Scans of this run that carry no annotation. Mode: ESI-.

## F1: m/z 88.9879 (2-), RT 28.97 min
# m/z,Abund
55.5366,6
57.8079,5
59.0133,100
60.9925,38
62.0476,4
64.8848,4
67.5592,5
68.0935,4
88.9879,33
91.6330,5
99.1258,5

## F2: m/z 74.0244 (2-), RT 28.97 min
# m/z,Abund
53.1914,3
56.6188,3
57.9929,69
60.5884,3
66.0441,3
67.4092,3
69.0574,3
69.1408,3
69.5624,3
74.0244,100
78.6759,3
79.8684,3
81.4070,3
82.1209,3
84.3310,3
87.3585,3
90.4156,3

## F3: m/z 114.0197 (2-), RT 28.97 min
# m/z,Abund
52.0186,14
59.7418,3
72.0088,14
72.9927,20
96.0091,100
114.0198,35

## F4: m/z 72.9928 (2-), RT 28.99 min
# m/z,Abund
51.0667,1
52.6278,1
60.2321,1
65.5794,1
66.7060,1
69.8558,1
72.9928,100
75.4451,1
83.8420,1
84.9617,1
87.2665,1

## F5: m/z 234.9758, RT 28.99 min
# m/z,Abund
59.0133,100
131.9727,9
175.9627,7

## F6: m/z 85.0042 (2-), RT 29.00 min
# m/z,Abund
56.8981,1
57.9929,11
63.5433,1
64.2877,1
65.6989,1
70.5203,1
75.8515,1
79.4663,1
83.4123,1
85.0042,100
91.6334,1
92.9958,1
95.4100,1

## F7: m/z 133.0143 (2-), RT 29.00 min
# m/z,Abund
59.0133,5
71.0135,38
72.9928,6
89.0245,7
115.0037,100
133.0143,51

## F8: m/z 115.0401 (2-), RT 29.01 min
# m/z,Abund
59.0133,15
71.0134,12
71.0499,100
73.0404,8
97.0295,12
115.0401,60

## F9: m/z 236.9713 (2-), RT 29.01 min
# m/z,Abund
59.0133,39
78.9587,4
133.9682,3
152.9714,3
176.9712,22
194.9818,100

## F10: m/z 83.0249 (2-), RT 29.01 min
# m/z,Abund
65.0140,18
65.1239,3
66.9587,5
83.0248,100
87.7879,4
90.3627,4
97.6931,3

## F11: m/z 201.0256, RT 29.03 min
# m/z,Abund
59.0133,100
157.0358,9
201.0257,8

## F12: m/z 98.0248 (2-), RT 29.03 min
# m/z,Abund
75.0259,1
76.5644,1
78.1920,1
79.4998,1
82.4343,1
82.4806,1
83.9506,1
85.5472,1
91.6325,1
98.0248,100
102.4067,1
103.6096,1

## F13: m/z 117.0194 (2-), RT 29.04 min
# m/z,Abund
59.0133,3
73.0291,100
99.0088,10
117.0194,30

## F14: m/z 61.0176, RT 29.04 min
# m/z,Abund
60.9881,8
60.9926,4
61.0176,100

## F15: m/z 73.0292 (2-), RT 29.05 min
# m/z,Abund
66.1073,1
69.4678,1
73.0291,100
81.7880,1
82.6698,1

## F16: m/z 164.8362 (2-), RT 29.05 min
# m/z,Abund
54.4401,1
57.6569,1
57.8182,1
63.6974,1
69.5862,1
79.5377,1
80.7368,1
91.6331,1
96.0023,1
97.6944,1
102.9786,1
103.6823,1
103.8715,1
108.4949,1
113.3601,1
125.8474,1
164.8363,100
181.3006,1

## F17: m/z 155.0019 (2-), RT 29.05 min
# m/z,Abund
51.1355,53
55.0454,48
76.6846,61
78.1273,54
78.9588,83
80.5815,58
88.0973,64
92.7512,63
101.7290,55
103.1186,54
103.5434,62
113.0609,100
114.9775,61
115.2869,77
161.2152,71
169.4033,62

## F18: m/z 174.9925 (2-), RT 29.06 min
# m/z,Abund
59.0133,100
78.9588,50
132.9821,38
156.9445,9
174.9926,13

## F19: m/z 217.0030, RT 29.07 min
# m/z,Abund
59.0133,100
174.9926,42
217.0032,11

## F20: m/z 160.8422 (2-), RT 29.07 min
# m/z,Abund
160.8423,100
160.8928,2

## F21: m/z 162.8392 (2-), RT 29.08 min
# m/z,Abund
119.0503,2
162.8393,100

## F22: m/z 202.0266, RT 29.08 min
# m/z,Abund
59.0133,100
60.0167,13
158.0364,6
202.0272,7

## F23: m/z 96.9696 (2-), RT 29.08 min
# m/z,Abund
78.9588,100
96.9696,25

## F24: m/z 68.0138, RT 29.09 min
# m/z,Abund
50.0030,58
65.9981,3
68.0137,100

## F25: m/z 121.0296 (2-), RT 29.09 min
# m/z,Abund
53.9904,1
62.1545,1
65.5947,1
77.8066,1
78.9060,1
84.7867,1
92.4802,1
93.0345,6
106.3959,1
109.4292,1
111.3773,1
116.6340,1
121.0296,100
123.8327,1
128.6558,1

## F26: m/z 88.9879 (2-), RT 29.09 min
# m/z,Abund
59.0133,100
60.9926,41
70.7420,4
71.5599,5
72.4450,5
74.0797,4
82.4208,5
88.9879,20
93.7729,4
104.0540,5

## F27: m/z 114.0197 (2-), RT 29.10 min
# m/z,Abund
52.0185,8
65.7849,4
70.0803,5
72.0087,6
72.9928,27
75.1042,4
92.5507,4
96.0091,100
96.6595,4
100.1393,4
102.0337,4
103.4720,5
105.7685,4
114.0196,32
125.5118,5
130.8868,5
131.8976,4

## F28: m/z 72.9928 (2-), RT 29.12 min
# m/z,Abund
50.1485,1
57.2017,1
59.2967,1
68.1205,1
69.3326,1
72.9928,100
77.5664,1
78.2436,1
79.3145,1
79.8613,1
88.6779,1

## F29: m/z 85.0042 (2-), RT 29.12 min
# m/z,Abund
55.3527,1
55.8223,1
56.9078,1
57.9929,8
61.5827,1
64.5467,1
66.2077,1
66.7691,1
78.6776,1
80.3254,1
81.5118,1
82.9338,1
85.0042,100

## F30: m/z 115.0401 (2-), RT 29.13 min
# m/z,Abund
59.0133,22
71.0134,5
71.0499,100
73.0404,4
97.0294,10
115.0401,58

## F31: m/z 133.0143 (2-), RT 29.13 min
# m/z,Abund
59.0132,5
71.0134,35
72.9927,11
89.0243,8
115.0037,100
133.0143,42

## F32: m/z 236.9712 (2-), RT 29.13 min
# m/z,Abund
59.0133,39
78.9588,5
133.9682,4
176.9712,20
194.9818,100

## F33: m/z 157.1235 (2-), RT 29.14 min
# m/z,Abund
59.0133,14
72.9929,2
75.0084,6
75.2936,1
80.2800,1
89.1991,1
97.0659,10
111.0817,2
113.0609,3
113.0973,9
114.9888,43
115.8829,2
117.0043,2
132.4290,2
139.0764,6
157.1235,100
161.5284,2
177.7460,2

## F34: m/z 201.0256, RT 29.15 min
# m/z,Abund
59.0133,100
157.0358,10
159.0151,3
201.0257,7

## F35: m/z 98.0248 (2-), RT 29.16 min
# m/z,Abund
50.9288,1
61.3116,1
62.1983,1
70.0293,1
77.6472,1
98.0248,100
101.9595,1
112.8518,1

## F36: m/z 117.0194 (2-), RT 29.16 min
# m/z,Abund
59.0133,3
73.0292,100
99.0088,10
117.0194,28

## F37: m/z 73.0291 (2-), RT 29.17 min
# m/z,Abund
53.2377,1
62.4446,1
66.5140,1
69.7078,1
71.1371,1
73.0291,100
74.7208,1
74.9801,1
79.0549,1
80.4982,1

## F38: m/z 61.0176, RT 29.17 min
# m/z,Abund
60.9881,8
60.9926,4
61.0176,100

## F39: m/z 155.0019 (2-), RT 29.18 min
# m/z,Abund
54.5819,55
56.2369,63
58.7184,56
59.0132,100
60.4960,56
61.1485,54
62.2454,55
65.2103,54
65.4635,57
66.8930,53
67.4401,52
83.4148,56
104.4062,53
110.1340,60
113.0609,64
121.1540,53
130.5271,64
138.6251,58

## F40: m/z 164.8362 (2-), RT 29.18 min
# m/z,Abund
53.5640,1
62.4266,1
72.8639,1
81.7021,1
82.0937,1
82.6118,1
84.3821,1
90.3012,1
93.0345,1
109.2856,1
117.7282,1
121.0295,2
121.0660,1
129.3393,1
157.4609,1
164.8362,100
171.9786,1
178.1660,1

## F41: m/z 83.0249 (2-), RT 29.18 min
# m/z,Abund
53.1025,4
54.8060,4
56.7176,3
57.3542,4
62.4221,4
64.4206,3
64.8756,4
65.0141,7
66.6464,4
66.8130,4
66.9588,4
70.9539,4
72.4264,4
81.0344,6
83.0248,100
87.0513,4
88.0430,5

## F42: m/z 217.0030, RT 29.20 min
# m/z,Abund
59.0133,100
174.9927,45
217.0032,9

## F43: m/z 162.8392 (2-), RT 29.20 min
# m/z,Abund
119.0503,2
162.8393,100

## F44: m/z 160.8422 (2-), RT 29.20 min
# m/z,Abund
160.8423,100
160.8929,1

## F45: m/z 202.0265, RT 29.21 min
# m/z,Abund
59.0133,100
60.0166,12
158.0363,6
202.0270,7

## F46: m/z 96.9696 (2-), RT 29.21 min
# m/z,Abund
78.9588,100
96.9696,23

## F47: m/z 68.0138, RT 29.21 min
# m/z,Abund
50.0030,54
65.9981,2
68.0138,100

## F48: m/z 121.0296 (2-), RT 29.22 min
# m/z,Abund
50.9034,1
51.9601,1
57.2030,1
62.6147,2
65.4377,1
81.7849,1
87.8915,1
91.6479,1
93.0346,6
98.3802,2
103.9433,1
106.2022,1
121.0296,100

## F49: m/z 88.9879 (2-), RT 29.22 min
# m/z,Abund
59.0133,100
60.9926,62
62.9995,4
64.5254,4
65.1323,5
66.2927,5
67.1165,4
67.9960,4
70.9711,4
71.0135,7
71.5019,5
83.9609,4
87.0089,4
88.9879,25
91.3145,4
93.3926,5
96.7643,4
99.6064,5

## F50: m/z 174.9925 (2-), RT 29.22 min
# m/z,Abund
59.0133,100
78.9588,42
132.9821,39
156.9442,9
174.9926,13

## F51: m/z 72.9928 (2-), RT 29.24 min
# m/z,Abund
51.6404,1
55.6365,1
56.6571,1
64.6266,1
72.9928,100
75.1206,1
77.5478,1
80.8608,1

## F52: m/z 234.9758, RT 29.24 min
# m/z,Abund
59.0133,100
131.9728,9
175.9627,8

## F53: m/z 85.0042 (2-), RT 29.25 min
# m/z,Abund
55.7828,1
57.9929,10
61.8308,1
76.1572,1
85.0042,100

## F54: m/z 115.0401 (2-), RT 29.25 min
# m/z,Abund
59.0133,19
71.0135,9
71.0499,100
73.0291,4
73.0404,6
97.0296,14
115.0402,61

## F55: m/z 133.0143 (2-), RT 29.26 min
# m/z,Abund
59.0132,4
71.0135,42
72.9927,13
89.0243,6
115.0037,100
133.0143,44

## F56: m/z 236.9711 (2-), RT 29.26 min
# m/z,Abund
59.0133,41
78.9588,6
176.9712,19
194.9818,100

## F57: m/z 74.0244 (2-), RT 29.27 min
# m/z,Abund
50.1321,3
50.9976,3
52.1915,2
53.1192,2
57.9929,51
58.0054,20
59.7948,3
68.4045,3
74.0244,100
87.8670,4
91.2289,3
93.7913,3
94.7789,3

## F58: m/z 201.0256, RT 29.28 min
# m/z,Abund
59.0133,100
157.0358,9
201.0257,8

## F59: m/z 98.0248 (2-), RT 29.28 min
# m/z,Abund
51.9568,1
52.2979,1
61.8267,1
64.5527,1
64.6943,1
65.7426,1
65.9980,1
66.0257,1
66.5595,1
67.6846,1
72.8851,1
77.3429,1
79.9631,1
95.2527,1
96.3517,1
98.0248,100
101.4720,1
109.5923,1

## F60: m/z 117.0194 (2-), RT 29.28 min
# m/z,Abund
59.0133,4
73.0291,100
99.0088,9
117.0194,28

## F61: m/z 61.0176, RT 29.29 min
# m/z,Abund
60.9881,7
60.9926,3
61.0176,100

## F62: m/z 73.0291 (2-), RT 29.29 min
# m/z,Abund
57.4889,1
61.0712,1
73.0291,100
85.0043,1
89.4957,1

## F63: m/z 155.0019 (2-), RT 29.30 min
# m/z,Abund
54.5435,47
59.0133,100
62.9375,45
65.6850,51
66.2348,55
78.9588,77
79.2789,45
93.6150,49
99.6242,46
101.7580,51
113.7031,58
113.8414,48
126.8167,46
127.0983,50
127.1608,51
143.7325,50
148.5683,59
172.9580,50

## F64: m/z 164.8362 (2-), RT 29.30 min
# m/z,Abund
51.0381,1
52.5162,1
61.8582,1
71.1202,1
71.3501,1
73.1769,1
91.9141,1
96.0394,1
108.9374,1
121.0662,1
131.0953,1
137.0244,1
146.6707,1
149.0099,1
164.8362,100
167.3082,1
170.5602,1
182.3617,1

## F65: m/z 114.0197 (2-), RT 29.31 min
# m/z,Abund
50.8732,3
52.0186,16
56.3105,3
62.1109,3
62.1539,4
63.4695,4
64.6667,3
65.6227,3
66.2148,3
68.7420,3
69.1182,4
72.0087,8
72.9927,22
96.0091,100
114.0198,32
118.5519,3
121.0851,3
130.5660,4

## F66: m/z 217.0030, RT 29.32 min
# m/z,Abund
59.0133,100
174.9927,41
217.0032,9

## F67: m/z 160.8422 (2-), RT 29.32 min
# m/z,Abund
59.0133,1
73.0291,1
160.8423,100

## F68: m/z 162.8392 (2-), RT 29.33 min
# m/z,Abund
119.0504,2
162.8393,100

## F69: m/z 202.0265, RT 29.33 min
# m/z,Abund
59.0133,100
60.0167,13
158.0362,4
202.0269,6

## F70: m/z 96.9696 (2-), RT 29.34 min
# m/z,Abund
78.9588,100
96.9696,22

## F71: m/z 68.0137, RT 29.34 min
# m/z,Abund
50.0030,51
65.9981,2
68.0138,100

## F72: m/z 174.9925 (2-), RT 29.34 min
# m/z,Abund
59.0133,100
78.9588,36
132.9821,40
156.9444,6
174.9926,17

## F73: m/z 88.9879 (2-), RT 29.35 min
# m/z,Abund
52.9907,4
54.5395,4
56.0793,4
58.2628,5
58.5867,5
59.0133,100
60.9926,26
62.9508,5
71.0135,5
88.9880,23

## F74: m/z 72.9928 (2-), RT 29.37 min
# m/z,Abund
52.5805,1
52.6669,1
56.9312,1
62.9064,1
63.2360,1
65.6418,1
70.4864,1
72.9928,100
75.9330,1
76.2359,1
84.1013,1

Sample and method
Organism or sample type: Mus musculus
Mass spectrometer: Thermo Exactive Plus Orbitrap
Method: HILIC, negative mode
Genotype: wild type
Treatment: LPS
Time: 9 h
Material: bone marrow-derived macrophages
Run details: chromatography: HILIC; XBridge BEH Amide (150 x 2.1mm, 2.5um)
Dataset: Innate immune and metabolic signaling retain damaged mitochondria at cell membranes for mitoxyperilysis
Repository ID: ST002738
